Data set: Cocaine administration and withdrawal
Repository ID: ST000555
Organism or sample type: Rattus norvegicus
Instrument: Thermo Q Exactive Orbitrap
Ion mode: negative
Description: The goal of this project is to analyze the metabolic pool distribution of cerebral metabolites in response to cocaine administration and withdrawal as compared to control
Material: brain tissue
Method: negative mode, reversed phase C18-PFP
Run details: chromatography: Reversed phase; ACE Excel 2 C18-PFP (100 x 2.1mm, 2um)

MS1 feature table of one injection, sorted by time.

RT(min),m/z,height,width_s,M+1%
2.29,249.1,1.7e5,2,14
2.30,176.1,6.7e4,2,10
2.32,194.1,2.4e5,2,13
2.38,122.0,4.9e4,2,7
2.41,444.1,5.5e4,2,25
2.44,322.2,4.3e4,2,15
2.45,224.0,8.4e4,2,-
2.46,261.1,5.3e4,2,14
2.46,231.0,4.3e4,2,16
2.53,202.1,8.7e4,4,-
2.53,822.8,5.8e4,2,26
2.59,309.1,4.9e4,2,13
2.61,414.1,2.2e5,3,22
2.64,389.1,3.0e5,2,18
2.68,225.2,6.3e4,22,-
2.68,422.1,4.6e4,4,30
2.71,236.1,9.3e4,2,13
2.72,446.2,5.9e4,2,23
2.74,414.1,2.8e5,2,24
2.74,814.9,6.3e4,1,52
2.74,800.9,6.1e4,2,-
2.75,187.0,1.3e5,2,11
2.78,400.2,3.9e5,2,20
2.78,800.9,7.4e4,2,48
2.83,739.2,7.7e4,2,31
2.91,419.1,9.9e4,2,24
2.91,821.0,9.3e4,2,65
2.91,819.0,7.2e4,2,52
2.91,620.2,7.2e4,2,50
2.91,471.2,7.2e4,2,31
2.91,618.2,6.4e4,2,47
2.91,421.1,6.0e4,2,35
2.91,198.0,4.8e6,2,11
2.91,200.0,1.5e6,2,9
2.91,396.9,9.4e5,2,23
2.91,398.8,6.4e5,2,19
2.91,181.1,4.3e4,2,15
2.93,736.0,2.0e5,2,35
2.93,738.0,7.9e4,2,42
2.93,371.1,7.5e4,2,24
